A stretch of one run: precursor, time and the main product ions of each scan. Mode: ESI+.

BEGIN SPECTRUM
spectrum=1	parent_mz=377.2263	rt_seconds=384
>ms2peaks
135.119:1 173.017:1 193.088:1 258.117:2 279.191:12
295.163:3 323.156:1 339.020:1 348.660:1 359.255:1
370.200:1 375.213:1 375.252:2 377.231:100
END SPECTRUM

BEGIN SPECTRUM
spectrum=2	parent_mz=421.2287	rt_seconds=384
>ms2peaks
146.976:5 163.115:5 203.036:5 221.015:5 263.143:6
283.222:6 294.186:6 318.241:5 321.143:11 373.188:6
383.224:5 392.109:5 419.243:10 421.231:100
END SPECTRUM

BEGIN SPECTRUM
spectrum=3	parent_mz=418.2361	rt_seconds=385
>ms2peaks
105.078:36 141.092:39 146.980:36 173.057:42 178.062:34
208.955:42 211.110:35 270.971:34 278.217:42 291.116:42
292.019:42 319.143:35 415.305:46 418.238:100
END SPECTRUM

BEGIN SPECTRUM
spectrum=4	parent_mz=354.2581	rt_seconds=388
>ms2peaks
111.050:5 137.062:20 140.101:5 157.102:6 165.132:4
231.206:5 259.207:5 279.190:22 291.240:4 295.194:4
305.212:100 306.214:20 308.674:5 310.302:4
END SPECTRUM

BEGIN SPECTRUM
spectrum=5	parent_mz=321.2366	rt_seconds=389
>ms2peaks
137.061:13 139.078:7 141.071:7 171.132:7 193.126:7
277.214:17 280.204:8 283.205:10 290.192:7 305.211:74
306.208:16 319.187:17 319.217:18 321.239:100
END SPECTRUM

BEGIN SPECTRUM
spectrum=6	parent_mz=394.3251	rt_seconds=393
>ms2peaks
103.019:2 119.085:2 142.982:2 153.046:2 199.152:2
279.191:2 280.195:3 307.262:2 318.190:2 323.280:3
350.199:3 351.161:3 392.277:10 394.329:100
END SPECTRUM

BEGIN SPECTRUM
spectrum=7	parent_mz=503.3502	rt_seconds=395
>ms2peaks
131.064:7 166.021:7 195.111:7 211.048:6 343.284:6
388.138:7 431.687:10 440.147:6 456.213:7 486.167:8
488.755:7 500.351:7 500.747:7 503.352:100
END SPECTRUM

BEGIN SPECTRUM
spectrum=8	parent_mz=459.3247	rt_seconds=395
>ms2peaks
151.811:10 164.077:7 171.028:6 171.132:8 191.140:6
273.263:6 286.187:6 308.296:7 371.156:6 399.243:6
406.076:6 417.253:6 438.387:6 459.327:100
END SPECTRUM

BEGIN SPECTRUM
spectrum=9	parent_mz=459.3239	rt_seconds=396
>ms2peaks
105.037:2 122.099:2 175.123:2 245.136:2 259.132:2
266.115:2 267.024:2 271.138:2 279.174:2 326.315:2
337.157:2 426.297:2 457.302:3 459.330:100
END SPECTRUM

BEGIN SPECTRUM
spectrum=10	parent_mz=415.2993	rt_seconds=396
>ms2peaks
103.936:8 156.085:7 168.110:9 197.132:9 223.852:7
287.074:6 317.123:9 319.132:6 359.426:8 372.165:17
377.674:7 391.096:7 398.281:8 415.303:100
END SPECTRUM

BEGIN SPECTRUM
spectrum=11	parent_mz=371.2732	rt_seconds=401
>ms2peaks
104.062:2 132.096:2 147.062:2 156.101:5 216.980:2
227.194:2 268.839:3 292.195:3 305.914:2 336.259:2
341.215:3 365.269:2 369.294:2 371.275:100
END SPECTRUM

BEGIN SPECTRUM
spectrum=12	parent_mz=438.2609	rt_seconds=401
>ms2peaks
143.144:8 205.117:7 273.162:8 305.183:8 343.223:8
371.160:14 378.263:27 379.260:11 393.892:8 403.338:7
418.198:8 435.294:9 436.267:14 438.267:100
END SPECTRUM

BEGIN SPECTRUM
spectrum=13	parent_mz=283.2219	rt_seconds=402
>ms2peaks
91.058:3 162.146:2 163.146:2 165.127:2 167.143:2
177.229:2 179.179:3 221.228:3 245.231:5 263.240:3
279.194:7 280.197:6 281.198:4 283.225:100
END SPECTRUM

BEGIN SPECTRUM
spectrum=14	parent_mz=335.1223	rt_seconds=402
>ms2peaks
158.113:7 158.961:6 164.111:6 177.126:7 243.172:6
263.130:7 272.093:5 273.164:6 296.176:4 299.053:7
315.145:8 333.266:6 335.126:100
END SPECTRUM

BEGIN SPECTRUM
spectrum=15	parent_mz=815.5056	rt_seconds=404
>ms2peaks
159.117:7 212.198:7 284.286:7 334.914:9 474.283:7
482.296:8 488.320:8 601.234:7 619.293:8 638.786:7
704.358:8 757.010:7 813.544:8 815.510:100
END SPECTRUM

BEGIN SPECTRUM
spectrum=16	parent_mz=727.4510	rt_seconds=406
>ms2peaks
123.120:9 151.006:7 156.096:7 158.120:24 174.114:8
226.953:10 259.171:7 262.901:7 285.099:7 354.257:10
356.279:14 372.268:16 419.180:10 727.458:100
END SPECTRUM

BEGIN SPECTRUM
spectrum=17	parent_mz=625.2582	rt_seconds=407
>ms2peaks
288.922:7 371.160:25 442.243:8 461.890:8 491.139:8
546.035:8 546.268:7 547.233:9 587.701:8 607.264:8
608.262:10 623.256:10 623.422:13 625.266:100
END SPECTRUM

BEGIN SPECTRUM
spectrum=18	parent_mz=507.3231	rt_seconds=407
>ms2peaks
143.085:8 149.094:9 184.064:9 197.141:9 199.139:8
225.123:8 231.120:9 259.111:9 284.887:9 301.142:8
335.130:8 381.190:8 437.243:10 507.328:100
END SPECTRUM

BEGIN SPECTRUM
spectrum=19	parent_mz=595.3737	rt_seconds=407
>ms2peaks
214.116:7 259.129:7 275.112:6 317.116:7 329.151:7
335.125:9 335.158:8 366.175:6 384.146:7 441.201:7
518.682:7 551.761:8 592.424:9 595.380:100
END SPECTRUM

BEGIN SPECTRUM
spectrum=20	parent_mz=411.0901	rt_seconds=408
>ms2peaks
170.020:2 195.132:3 223.172:2 241.102:2 301.143:9
320.304:2 328.148:2 335.129:3 335.242:3 371.161:6
377.930:2 408.238:3 409.258:3 411.095:100
END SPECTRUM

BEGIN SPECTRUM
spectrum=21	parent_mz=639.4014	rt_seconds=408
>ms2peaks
174.061:7 196.097:7 216.097:8 235.119:7 235.190:9
327.100:9 360.246:13 364.262:8 533.250:7 533.320:7
551.229:8 621.257:8 637.421:7 639.408:100
END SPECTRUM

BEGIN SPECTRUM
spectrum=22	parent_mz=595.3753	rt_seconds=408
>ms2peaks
105.072:10 139.036:7 225.096:10 277.097:7 301.141:12
332.181:8 379.281:9 440.241:7 549.223:7 553.249:8
592.356:10 592.412:7 593.437:7 595.379:100
END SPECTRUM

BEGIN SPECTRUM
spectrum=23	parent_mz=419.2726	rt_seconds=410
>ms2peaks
155.068:5 156.034:5 218.964:6 259.139:5 317.138:4
333.179:5 341.249:4 350.901:4 377.257:4 384.177:4
398.111:4 401.199:4 417.290:5 419.278:100
END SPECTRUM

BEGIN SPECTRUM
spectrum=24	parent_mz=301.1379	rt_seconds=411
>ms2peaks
69.044:2 135.052:4 137.153:2 140.960:2 223.029:3
234.930:2 239.236:2 241.201:3 253.242:2 267.230:2
270.186:2 278.025:3 299.269:2 301.141:100
END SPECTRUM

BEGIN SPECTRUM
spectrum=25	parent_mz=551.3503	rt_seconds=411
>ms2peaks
156.083:4 199.096:4 409.236:4 453.227:10 454.229:6
465.186:7 465.243:7 466.182:4 467.184:4 481.262:7
507.225:4 525.254:6 549.330:4 551.354:100
END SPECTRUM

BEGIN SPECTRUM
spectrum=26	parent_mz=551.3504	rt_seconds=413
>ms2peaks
156.076:4 171.062:2 177.121:2 199.093:2 224.095:2
316.076:2 453.225:4 465.251:5 481.263:2 509.254:2
524.215:3 525.247:4 526.246:3 551.356:100
END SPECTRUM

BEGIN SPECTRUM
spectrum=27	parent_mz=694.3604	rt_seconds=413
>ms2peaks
139.071:7 149.133:7 284.860:8 345.173:7 421.319:9
482.216:17 484.215:9 547.158:7 577.294:16 578.295:9
595.305:13 691.064:7 692.588:9 694.369:100
END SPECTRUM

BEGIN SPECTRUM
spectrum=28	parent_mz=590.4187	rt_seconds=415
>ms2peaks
123.078:33 148.128:39 177.113:32 190.157:32 212.200:60
249.186:37 252.201:34 254.203:31 291.237:37 293.136:34
398.890:32 547.222:34 573.394:42 590.417:100
END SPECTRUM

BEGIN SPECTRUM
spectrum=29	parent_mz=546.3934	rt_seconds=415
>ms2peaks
133.084:41 158.969:40 165.089:42 175.087:39 247.206:41
265.227:46 291.232:41 328.159:41 423.310:45 434.269:46
512.829:39 529.368:100 530.390:49 543.782:44
END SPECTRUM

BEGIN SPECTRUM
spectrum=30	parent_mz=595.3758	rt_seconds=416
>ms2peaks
68.032:2 127.037:2 131.002:2 155.065:2 199.092:2
229.109:2 326.114:2 379.264:2 397.741:2 453.747:3
509.271:2 547.296:2 593.456:2 595.382:100
END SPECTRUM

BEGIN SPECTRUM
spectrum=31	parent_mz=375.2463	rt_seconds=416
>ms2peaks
136.125:7 139.901:10 187.798:9 219.143:10 236.908:7
249.110:8 279.205:8 355.284:8 371.265:7 373.160:6
373.224:5 375.251:100
END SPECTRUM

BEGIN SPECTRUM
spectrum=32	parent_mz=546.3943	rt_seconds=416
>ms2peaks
177.091:29 260.023:34 291.230:51 317.240:28 344.366:31
380.289:36 403.232:41 425.359:36 441.310:32 515.445:42
529.372:80 530.376:35 531.380:29 546.394:100
END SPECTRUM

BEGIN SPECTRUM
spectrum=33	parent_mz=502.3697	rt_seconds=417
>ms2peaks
155.070:20 161.134:20 177.112:26 180.185:19 219.142:38
283.226:17 291.227:28 359.206:21 421.215:29 431.279:19
446.754:18 485.346:100 486.350:29 502.375:40
END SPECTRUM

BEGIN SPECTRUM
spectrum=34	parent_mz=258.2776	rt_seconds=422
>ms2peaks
110.104:7 134.034:11 165.165:18 189.163:8 191.173:7
203.110:7 207.172:7 220.182:7 234.949:8 249.145:7
256.155:8 256.265:19 256.303:17 258.279:100
END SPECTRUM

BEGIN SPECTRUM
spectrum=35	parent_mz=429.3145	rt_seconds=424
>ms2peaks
105.066:4 156.982:4 226.949:8 332.256:4 345.027:4
349.712:4 360.193:4 385.199:5 390.227:4 418.197:4
422.486:4 424.198:5 427.342:6 429.318:100
END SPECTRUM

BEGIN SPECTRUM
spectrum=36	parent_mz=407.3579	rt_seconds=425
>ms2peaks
167.056:7 182.855:7 183.114:23 221.157:7 226.210:12
246.225:7 320.267:7 331.225:8 332.226:10 350.886:7
365.200:9 371.767:7 373.311:9 407.362:100
END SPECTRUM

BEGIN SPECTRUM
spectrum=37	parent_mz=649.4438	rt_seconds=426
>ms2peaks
126.905:7 243.053:6 292.260:6 345.198:7 356.283:7
401.158:6 403.190:5 420.203:6 492.207:6 527.736:5
547.296:6 587.329:6 647.481:6 649.448:100
END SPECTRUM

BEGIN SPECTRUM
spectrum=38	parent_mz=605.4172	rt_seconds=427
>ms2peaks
212.190:9 262.062:10 293.135:8 300.198:9 333.146:11
339.196:13 339.270:12 411.324:15 417.201:9 493.183:12
497.311:10 502.509:9 529.828:9 605.422:100
END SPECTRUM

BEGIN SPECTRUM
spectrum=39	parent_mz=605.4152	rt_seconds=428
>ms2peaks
95.091:11 158.064:7 207.095:7 247.999:7 321.242:7
375.270:9 377.272:9 400.911:8 469.328:8 477.239:8
569.299:8 595.392:8 603.342:12 605.423:100
END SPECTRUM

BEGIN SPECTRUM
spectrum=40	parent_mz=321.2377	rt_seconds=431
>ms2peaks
109.100:4 149.021:4 162.991:6 192.187:6 195.170:4
246.228:4 263.149:5 265.924:5 297.109:4 303.281:5
313.726:6 319.166:23 319.225:16 321.239:100
END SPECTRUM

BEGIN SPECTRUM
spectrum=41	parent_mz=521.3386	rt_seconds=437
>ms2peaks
127.035:10 155.065:7 213.098:9 246.166:10 263.201:9
291.200:8 313.177:7 313.208:7 383.241:9 386.173:9
518.386:8 519.384:11 519.815:8 521.343:100
END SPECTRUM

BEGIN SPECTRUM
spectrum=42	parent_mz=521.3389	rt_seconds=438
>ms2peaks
200.095:15 214.924:7 216.099:7 243.128:10 287.135:7
317.191:7 378.259:12 412.851:8 429.203:8 453.218:8
518.347:7 519.294:9 519.417:7 521.345:100
END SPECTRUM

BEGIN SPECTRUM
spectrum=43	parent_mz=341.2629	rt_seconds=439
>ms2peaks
106.088:10 106.992:4 111.080:5 145.099:5 207.103:5
240.268:7 271.979:6 279.135:5 280.106:5 303.146:6
305.246:5 323.060:6 325.210:5 341.266:100
END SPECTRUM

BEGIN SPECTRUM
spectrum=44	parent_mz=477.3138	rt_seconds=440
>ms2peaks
133.081:6 156.078:7 162.131:8 186.081:7 218.054:7
260.107:7 269.160:6 360.231:7 363.294:8 446.279:8
459.344:7 474.248:6 474.366:11 477.319:100
END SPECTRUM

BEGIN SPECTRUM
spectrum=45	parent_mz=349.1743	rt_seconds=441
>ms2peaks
106.069:5 137.060:7 155.070:6 187.147:6 252.188:5
268.168:6 270.314:6 291.128:6 291.703:6 304.263:5
317.134:7 347.186:5 347.256:8 349.178:100
END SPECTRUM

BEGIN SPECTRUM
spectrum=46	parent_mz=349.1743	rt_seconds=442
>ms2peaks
249.997:6 270.328:6 276.199:7 287.125:6 288.104:7
289.159:6 292.179:6 307.968:7 325.665:7 326.194:5
326.686:6 347.183:9 347.257:8 349.178:100
END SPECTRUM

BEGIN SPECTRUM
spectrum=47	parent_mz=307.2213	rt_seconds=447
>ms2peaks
109.102:2 121.063:3 123.115:3 139.019:2 197.138:3
220.941:4 233.051:3 258.876:3 268.767:4 271.178:3
272.080:3 293.957:3 305.158:8 307.224:100
END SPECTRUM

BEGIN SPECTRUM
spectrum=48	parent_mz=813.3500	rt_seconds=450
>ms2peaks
144.938:5 211.036:100 212.039:11 281.111:6 282.115:7
319.107:4 398.071:5 429.165:78 430.166:21 485.150:4
552.299:5 585.396:4 617.308:4 647.306:6
END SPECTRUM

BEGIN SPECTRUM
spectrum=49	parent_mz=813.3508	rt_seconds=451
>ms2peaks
211.034:74 212.037:18 212.198:4 222.167:4 264.109:4
281.113:6 311.302:4 428.210:5 429.164:100 430.170:18
431.169:10 522.255:4 619.362:4 811.578:4
END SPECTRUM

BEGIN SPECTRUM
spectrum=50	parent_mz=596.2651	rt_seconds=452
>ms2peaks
133.065:9 145.067:12 149.060:16 161.096:7 219.138:100
220.143:24 275.098:8 295.190:7 404.165:8 415.254:12
441.160:12 589.209:14 590.219:12 593.357:7
END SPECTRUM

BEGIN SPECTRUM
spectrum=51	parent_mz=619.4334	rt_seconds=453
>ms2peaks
138.099:4 147.132:4 322.273:35 323.272:3 343.259:3
440.997:4 441.406:3 450.337:3 492.190:3 596.880:3
600.376:4 601.161:3 617.389:4 619.440:100
END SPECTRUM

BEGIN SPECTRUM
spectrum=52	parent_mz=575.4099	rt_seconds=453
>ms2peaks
133.107:4 159.084:4 185.164:4 293.736:4 308.069:4
312.994:4 374.922:3 413.374:8 474.274:4 497.241:3
503.148:3 570.497:4 573.317:4 575.412:100
END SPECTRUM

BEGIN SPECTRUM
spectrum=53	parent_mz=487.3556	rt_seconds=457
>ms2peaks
151.093:6 164.108:5 187.073:4 212.195:3 281.013:4
305.159:4 314.287:5 345.205:4 357.753:4 365.154:6
427.217:4 456.218:4 487.359:100
END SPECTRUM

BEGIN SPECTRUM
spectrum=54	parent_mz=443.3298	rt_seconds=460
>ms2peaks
114.131:2 250.179:2 261.140:2 289.263:2 309.052:2
315.181:2 323.270:3 331.260:2 384.196:2 432.991:2
441.191:2 441.287:4 441.364:2 443.334:100
END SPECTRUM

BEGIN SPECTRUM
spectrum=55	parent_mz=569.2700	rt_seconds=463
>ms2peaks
163.154:12 173.088:9 407.238:11 421.240:13 435.257:10
453.226:11 479.236:21 481.211:13 494.268:11 495.274:12
541.285:15 567.298:53 567.423:10 569.274:100
END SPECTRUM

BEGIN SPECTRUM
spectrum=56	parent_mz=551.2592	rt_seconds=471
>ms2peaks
257.101:5 331.108:5 435.865:5 446.240:5 461.227:10
463.217:10 464.217:5 482.334:6 523.274:5 533.256:9
548.402:7 549.336:15 549.371:5 551.265:100
END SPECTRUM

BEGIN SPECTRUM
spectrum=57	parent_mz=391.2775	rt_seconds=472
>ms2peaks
149.106:10 195.112:10 199.144:9 277.169:9 289.135:12
310.691:13 315.307:10 320.132:10 361.671:10 373.271:9
380.754:10 389.208:14 389.256:15 391.283:100
END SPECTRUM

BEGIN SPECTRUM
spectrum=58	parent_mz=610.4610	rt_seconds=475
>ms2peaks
156.100:19 175.116:13 220.143:7 320.724:7 337.266:10
377.253:8 412.310:22 431.238:9 540.793:8 577.866:6
602.856:6 608.377:8 608.469:13 610.469:100
END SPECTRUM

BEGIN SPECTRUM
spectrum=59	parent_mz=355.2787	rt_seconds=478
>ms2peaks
127.143:5 153.059:6 172.095:6 297.127:6 313.293:8
321.163:5 331.304:16 332.308:8 333.724:9 336.260:7
337.258:5 338.273:8 353.260:9 355.280:100
END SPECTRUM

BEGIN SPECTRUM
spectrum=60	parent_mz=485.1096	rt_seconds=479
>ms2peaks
188.104:3 195.084:4 197.141:4 279.192:4 299.074:3
307.214:4 313.187:3 333.706:3 334.211:4 347.227:3
482.312:6 482.812:7 483.313:4 485.114:100
END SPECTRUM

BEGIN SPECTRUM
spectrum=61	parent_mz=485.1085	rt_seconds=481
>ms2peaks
124.040:1 134.879:1 258.188:1 279.191:1 311.095:1
327.229:1 365.166:1 373.102:1 389.316:1 436.240:1
480.824:1 482.838:1 483.321:1 485.113:100
END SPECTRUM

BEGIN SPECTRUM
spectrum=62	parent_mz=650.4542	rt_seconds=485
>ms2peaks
252.194:8 394.257:100 395.261:25 396.261:4 650.460:17
END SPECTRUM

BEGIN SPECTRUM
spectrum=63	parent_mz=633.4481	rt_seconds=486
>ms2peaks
165.066:4 273.224:4 320.136:4 354.258:4 360.262:4
385.188:4 437.259:5 465.701:4 608.308:4 613.485:4
630.409:8 631.248:4 631.408:4 633.455:100
END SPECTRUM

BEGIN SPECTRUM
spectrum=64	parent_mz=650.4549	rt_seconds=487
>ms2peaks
252.195:4 394.258:100 395.261:21 396.262:5 487.471:5
650.460:16
END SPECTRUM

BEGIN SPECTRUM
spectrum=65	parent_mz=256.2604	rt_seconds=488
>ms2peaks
137.130:6 146.072:7 183.910:5 189.055:6 190.011:7
190.165:5 220.184:6 228.938:6 233.058:6 256.262:100
END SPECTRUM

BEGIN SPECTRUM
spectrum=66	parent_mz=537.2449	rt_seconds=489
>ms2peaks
162.146:7 209.105:8 368.192:8 408.229:7 409.240:8
422.217:7 436.253:7 449.199:15 494.238:7 509.253:18
511.279:8 529.365:7 535.231:14 537.248:100
END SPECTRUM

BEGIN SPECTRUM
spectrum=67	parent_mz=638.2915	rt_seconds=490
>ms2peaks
447.252:18 487.197:13 501.223:23 502.222:13 502.258:12
503.244:21 507.299:12 511.207:14 544.265:31 545.279:14
561.264:18 620.284:100 621.290:41 638.299:30
END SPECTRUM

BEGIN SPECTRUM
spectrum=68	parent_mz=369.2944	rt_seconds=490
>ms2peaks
110.100:10 142.086:7 142.120:8 156.099:17 174.109:11
235.228:8 264.231:9 277.109:7 301.214:7 309.324:7
322.204:8 350.255:9 367.237:21 369.296:100
END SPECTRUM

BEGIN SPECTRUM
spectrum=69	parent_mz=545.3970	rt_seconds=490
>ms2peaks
163.143:3 177.109:3 210.907:4 226.948:5 362.924:4
395.180:3 439.341:4 455.327:4 480.390:3 495.244:4
504.200:4 542.648:4 543.376:5 545.399:100
END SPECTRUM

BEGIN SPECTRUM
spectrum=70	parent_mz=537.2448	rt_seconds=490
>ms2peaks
160.946:8 196.133:9 199.085:8 327.197:21 382.239:9
437.225:9 441.300:8 444.467:8 501.856:8 509.252:25
510.213:9 510.256:20 522.221:8 537.247:100
END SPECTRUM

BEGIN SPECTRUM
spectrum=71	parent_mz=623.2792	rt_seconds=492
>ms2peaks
207.146:7 226.952:10 243.065:6 266.254:6 420.210:6
473.195:8 517.270:12 518.780:6 560.245:7 561.250:65
562.248:23 563.265:7 573.252:7 623.285:100
END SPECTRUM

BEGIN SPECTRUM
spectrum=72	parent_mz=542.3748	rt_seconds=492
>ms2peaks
158.960:26 234.188:24 250.175:40 288.914:25 321.147:26
327.205:42 348.195:24 365.219:24 455.335:34 480.483:24
496.335:100 504.281:25 521.808:29 540.441:40
END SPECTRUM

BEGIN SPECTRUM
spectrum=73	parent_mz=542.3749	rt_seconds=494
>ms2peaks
133.083:43 175.111:46 177.110:40 189.041:65 207.044:46
234.117:47 292.911:42 307.107:43 327.201:100 415.309:52
488.141:44 496.337:44 498.490:45 514.801:45
END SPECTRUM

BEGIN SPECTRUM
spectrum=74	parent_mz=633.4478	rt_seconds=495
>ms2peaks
226.954:9 246.132:8 247.057:8 352.238:8 358.210:8
362.923:17 613.476:30 614.481:11 615.502:8 630.419:9
631.407:7 631.492:20 631.584:9 633.449:100
END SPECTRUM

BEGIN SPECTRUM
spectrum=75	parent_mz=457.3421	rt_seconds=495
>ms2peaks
151.902:96 156.096:77 169.048:73 240.198:75 241.155:100
243.954:85 256.193:83 261.123:71 329.188:73 339.267:73
347.206:79 424.728:73 441.307:92 454.357:77
END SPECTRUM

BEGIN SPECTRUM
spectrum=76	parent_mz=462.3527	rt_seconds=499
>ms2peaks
127.122:8 221.157:8 234.184:9 251.160:16 256.094:10
281.049:8 354.272:8 367.177:8 383.198:10 397.325:10
402.171:8 442.360:9 444.816:9 462.354:100
END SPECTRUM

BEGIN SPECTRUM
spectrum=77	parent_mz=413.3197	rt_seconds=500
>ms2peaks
109.106:5 123.115:5 159.116:8 241.200:9 278.144:5
291.026:5 317.206:6 343.220:18 371.165:5 393.241:6
410.309:9 411.224:5 411.296:10 413.322:100
END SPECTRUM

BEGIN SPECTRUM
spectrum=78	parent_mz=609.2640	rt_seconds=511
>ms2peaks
446.225:10 486.208:13 504.228:10 515.237:17 524.237:10
531.298:10 532.241:11 547.234:18 548.235:24 549.244:15
551.262:9 559.230:15 607.252:62 609.270:100
END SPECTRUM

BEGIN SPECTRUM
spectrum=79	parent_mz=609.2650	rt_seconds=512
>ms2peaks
212.200:6 338.263:6 476.221:5 487.214:7 503.236:6
531.236:6 540.370:4 547.240:5 548.241:5 552.267:4
607.256:23 607.389:4 607.428:6 609.268:100
END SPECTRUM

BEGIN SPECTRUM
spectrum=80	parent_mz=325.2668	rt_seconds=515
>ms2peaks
123.119:6 132.989:5 143.111:6 163.148:5 178.091:7
215.116:6 242.906:7 271.131:5 274.732:6 294.206:6
321.172:6 323.170:7 323.254:7 325.271:100
END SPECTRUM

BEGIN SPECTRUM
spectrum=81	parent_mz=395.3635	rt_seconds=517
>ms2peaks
95.085:7 110.104:6 133.098:9 145.102:9 159.116:22
173.132:6 199.143:9 241.193:8 283.244:6 287.276:6
361.313:6 393.200:7 393.295:8 395.367:100
END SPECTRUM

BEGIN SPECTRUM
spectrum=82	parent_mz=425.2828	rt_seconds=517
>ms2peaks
133.086:7 155.087:8 186.080:10 215.172:8 255.158:9
268.031:7 288.921:11 295.238:8 311.066:8 322.233:8
360.246:8 393.355:8 423.266:9 425.287:100
END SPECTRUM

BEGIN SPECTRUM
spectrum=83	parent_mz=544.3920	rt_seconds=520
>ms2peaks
164.102:16 212.203:12 234.180:13 287.159:12 306.209:15
416.310:12 416.348:12 418.295:21 457.352:23 498.357:23
499.356:12 526.382:24 541.331:12 544.396:100
END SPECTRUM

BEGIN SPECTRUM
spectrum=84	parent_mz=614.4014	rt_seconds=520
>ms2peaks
477.223:8 478.233:9 479.229:8 487.239:12 488.216:7
532.241:9 533.244:10 551.254:8 552.264:19 561.240:14
593.267:14 610.275:21 611.276:100 612.280:41
END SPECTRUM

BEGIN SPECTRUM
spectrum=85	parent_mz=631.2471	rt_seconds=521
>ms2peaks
203.055:4 424.895:5 537.222:14 538.227:10 555.239:5
581.212:5 582.211:7 587.264:6 588.268:6 613.240:8
613.402:4 627.479:9 628.480:8 631.253:100
END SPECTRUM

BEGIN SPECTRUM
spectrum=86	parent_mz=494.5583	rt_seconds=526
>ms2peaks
90.996:61 207.138:49 276.100:50 288.919:79 320.200:55
362.923:66 395.229:57 412.236:49 437.351:53 459.378:79
464.747:54 491.361:55 491.466:57 492.463:100
END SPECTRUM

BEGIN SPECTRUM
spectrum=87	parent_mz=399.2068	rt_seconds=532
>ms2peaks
211.101:10 228.158:8 310.067:8 356.129:8 356.708:9
365.141:23 376.067:8 376.654:12 377.152:20 379.324:8
385.653:8 386.748:10 389.245:8 399.212:100
END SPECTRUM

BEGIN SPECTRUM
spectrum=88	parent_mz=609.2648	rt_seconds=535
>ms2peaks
210.142:4 336.932:4 485.237:4 503.240:5 515.238:5
531.243:8 549.239:5 550.261:7 559.234:10 560.242:4
591.258:11 606.393:4 607.256:3 609.271:100
END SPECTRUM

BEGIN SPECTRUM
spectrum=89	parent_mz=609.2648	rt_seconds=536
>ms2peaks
476.221:8 477.235:6 486.197:8 503.244:5 515.246:9
522.260:6 549.239:7 550.256:8 551.260:5 559.239:11
577.254:5 591.262:9 592.271:6 609.270:100
END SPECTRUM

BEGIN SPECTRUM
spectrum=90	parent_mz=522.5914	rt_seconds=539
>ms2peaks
142.942:6 239.091:6 295.163:6 341.023:6 351.819:6
390.251:6 425.787:5 489.865:6 518.843:11 519.332:8
519.377:9 519.852:9 520.338:8 522.597:100
END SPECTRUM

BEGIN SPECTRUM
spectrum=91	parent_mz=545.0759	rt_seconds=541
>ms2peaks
172.942:3 287.142:3 325.180:3 331.278:3 335.158:4
344.906:4 368.097:3 427.229:4 460.381:3 485.755:4
498.484:3 542.450:3 543.378:7 545.079:100
END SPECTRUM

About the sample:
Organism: Cyanobacteria
Mass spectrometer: maXis
Preparation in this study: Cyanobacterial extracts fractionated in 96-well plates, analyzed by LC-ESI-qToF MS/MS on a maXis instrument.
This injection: method: LC-ESI-qToF MS/MS, maXis
Dataset: Cyanobacteria
